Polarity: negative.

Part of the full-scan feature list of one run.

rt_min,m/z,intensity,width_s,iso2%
18.11,734.453,4.0e1,4,-
18.11,440.669,3.6e1,15,-
18.11,696.474,2.9e1,8,-
18.11,779.427,2.7e1,9,-
18.13,434.650,4.1e1,8,-
18.13,356.716,3.3e1,6,-
18.13,259.818,2.9e1,8,-
18.14,433.643,3.8e1,5,-
18.14,556.614,3.3e1,12,-
18.14,627.546,3.1e1,9,-
18.14,396.820,2.5e1,16,-
18.14,388.807,1.9e1,8,-
18.16,699.492,3.1e1,8,-
18.16,551.586,3.1e1,12,-
18.16,393.820,2.9e1,6,-
18.16,163.884,2.8e1,13,-
18.16,538.713,2.4e1,6,-
18.18,626.566,3.3e1,8,-
18.18,696.489,2.8e1,14,-
18.21,585.553,3.0e1,6,-
18.21,586.547,3.0e1,6,-
18.21,695.493,2.2e1,6,-
18.21,219.820,2.2e1,9,-
18.23,246.852,3.1e1,23,-
18.23,399.713,2.7e1,8,-
18.25,392.815,3.5e1,56,-
18.25,507.599,3.3e1,10,-
18.25,509.605,3.2e1,12,-
18.25,356.706,2.7e1,7,-
18.26,455.677,3.9e1,8,-
18.26,377.710,3.1e1,5,-
18.26,755.481,2.7e1,5,-
18.28,357.710,3.7e1,9,-
18.28,596.550,3.1e1,6,-
18.28,370.727,2.5e1,9,-
18.28,808.391,2.0e1,4,-
18.30,438.668,2.7e1,11,-
18.30,214.822,2.2e1,5,-
18.31,299.778,3.9e1,12,-
18.31,220.820,2.4e1,10,-
18.31,142.894,1.8e1,14,-
18.33,444.669,3.9e1,6,-
18.33,400.695,2.5e1,11,-
18.35,448.664,3.8e1,5,-
18.35,439.673,3.1e1,5,-
18.35,148.898,2.1e1,20,-
18.35,685.471,1.6e1,8,-
18.37,402.700,3.0e1,20,-
18.37,240.859,2.8e1,23,-
18.37,396.698,2.2e1,13,-
18.37,692.553,1.6e1,7,-
18.38,447.666,4.1e1,13,-
18.38,394.823,2.9e1,16,-
18.38,259.815,1.9e1,9,-
18.38,391.816,1.9e1,5,-
18.38,145.893,1.9e1,11,-
18.40,184.883,2.1e1,9,-
18.42,357.712,3.6e1,4,-
18.42,679.601,2.5e1,11,-
18.42,393.816,2.2e1,11,-
18.42,192.885,1.5e1,9,-
18.43,217.824,2.4e1,8,-
18.43,214.823,2.0e1,7,-
18.45,216.821,2.2e1,7,-
18.47,453.669,3.2e1,5,-
18.48,358.714,2.9e1,7,-
18.48,166.888,2.4e1,11,-
18.48,638.548,2.0e1,5,-
18.50,366.709,2.9e1,9,-
18.50,444.662,2.6e1,11,-
18.50,392.822,2.4e1,6,-
18.50,187.885,1.9e1,6,-
18.52,388.816,2.5e1,5,-
18.52,429.656,2.0e1,13,-
18.54,446.672,3.3e1,7,-
18.54,597.566,3.0e1,7,-
18.54,340.843,1.9e1,7,-
18.55,587.535,1.7e1,13,-
18.57,247.929,2.9e1,7,-
18.57,404.699,2.5e1,12,-
18.57,163.886,1.9e1,14,-
18.57,148.893,1.9e1,7,-
18.57,297.790,1.8e1,4,-
18.59,433.660,3.3e1,7,-
18.59,368.723,2.9e1,12,-
18.59,509.604,2.8e1,5,-
18.59,244.850,2.6e1,23,-
18.59,500.607,1.8e1,6,-
18.59,733.463,1.7e1,10,-
18.60,299.785,3.8e1,10,-
18.60,188.880,1.8e1,14,-
18.60,273.789,1.7e1,9,-
18.60,652.498,1.4e1,7,-
18.62,360.709,3.6e1,5,-
18.62,366.722,3.2e1,6,-
18.62,417.681,2.0e1,9,-
18.62,140.895,1.9e1,52,-
18.62,406.695,1.8e1,6,-
18.62,650.541,1.6e1,7,-
18.64,202.891,2.2e1,11,-
18.64,393.816,2.1e1,8,-
18.64,503.605,2.1e1,8,-
18.64,591.554,2.0e1,8,-
18.64,554.647,1.3e1,8,-
18.65,144.889,2.9e1,16,-
18.65,445.664,2.4e1,9,-
18.65,246.850,1.8e1,6,-
18.65,142.892,1.6e1,22,-
18.67,753.473,2.4e1,6,-
18.67,242.855,2.3e1,13,-
18.67,429.786,2.0e1,8,-
18.67,512.594,1.9e1,13,-
18.67,340.853,1.3e1,12,-
18.69,247.933,3.1e1,33,-
18.69,492.747,1.8e1,15,-
18.69,614.577,1.7e1,9,-
18.71,447.660,2.4e1,9,-
18.71,272.788,2.0e1,9,-
18.71,534.703,2.0e1,8,-
18.72,363.711,3.9e1,7,-
18.72,404.701,2.0e1,6,-
18.72,396.824,1.9e1,6,-
18.72,472.662,1.4e1,6,-
18.74,358.715,2.8e1,23,-
18.74,593.547,2.1e1,11,-
18.74,631.532,1.2e1,8,-
18.76,360.714,4.1e1,10,-
18.76,394.815,3.1e1,26,-
18.76,449.666,3.1e1,9,-
18.76,438.666,2.8e1,14,-
18.76,220.824,2.4e1,16,-
18.76,357.709,1.7e1,7,-
18.76,401.706,1.5e1,7,-
18.76,470.646,1.4e1,5,-
18.76,751.438,1.4e1,11,-
18.77,240.855,2.8e1,9,-
18.77,296.782,2.7e1,6,-
18.77,509.596,2.2e1,5,-
18.77,289.771,1.9e1,12,-
18.77,410.702,1.3e1,11,-
18.77,439.683,1.2e1,10,-
18.79,102.932,1.6e1,15,-
18.81,514.605,2.0e1,14,-
18.81,295.785,1.6e1,10,-
18.82,361.704,3.9e1,10,-
18.82,270.854,2.1e1,22,-
18.82,429.793,1.6e1,6,-
18.82,243.856,1.6e1,15,-
18.82,242.864,1.4e1,7,-
18.82,297.788,1.2e1,5,-
18.84,453.663,2.0e1,12,-
18.84,101.964,1.0e1,13,-
18.86,508.615,2.6e1,12,-
18.86,506.602,2.6e1,11,-
18.86,217.819,2.5e1,12,-
18.86,511.606,2.0e1,16,-
18.86,452.750,1.8e1,7,-
18.86,188.879,1.8e1,27,-
18.86,103.917,1.2e1,9,-
18.86,248.853,1.2e1,6,-
18.88,364.713,3.8e1,14,-
18.88,202.891,2.0e1,6,-
18.89,359.704,3.0e1,17,-
18.89,146.892,2.7e1,9,-
18.89,595.581,2.6e1,5,-
18.89,190.882,2.6e1,44,-
18.89,449.744,2.1e1,7,-
18.89,391.815,1.7e1,8,-
18.91,240.859,3.3e1,32,-
18.91,536.696,2.7e1,6,-
18.91,396.813,2.0e1,7,-
18.91,276.787,2.0e1,23,-
18.93,408.702,1.7e1,9,-
18.93,406.706,1.4e1,9,-
18.94,450.668,3.3e1,14,-
18.94,390.808,3.2e1,17,-
18.94,407.709,1.7e1,8,-
18.94,202.888,1.6e1,4,-
18.94,428.662,1.4e1,7,-
18.96,102.947,2.0e1,8,-
18.96,455.762,1.1e1,10,-
18.98,274.783,2.0e1,10,-
18.98,582.560,1.8e1,10,-
18.99,609.599,2.7e1,6,-
18.99,683.500,2.3e1,6,-
18.99,449.670,2.1e1,6,-
19.01,364.709,3.7e1,19,-
19.01,146.929,1.7e1,17,-
19.03,244.846,1.9e1,7,-
19.03,534.691,1.8e1,8,-
19.05,502.604,1.6e1,7,-
19.05,234.862,1.3e1,6,-
19.05,405.705,1.1e1,10,-
19.06,595.550,1.8e1,14,-
19.08,595.575,2.2e1,8,-
19.10,366.704,2.2e1,6,-
19.10,431.660,1.7e1,10,-
19.10,403.703,1.6e1,14,-
19.15,361.720,3.7e1,10,-
19.15,636.568,2.2e1,13,-
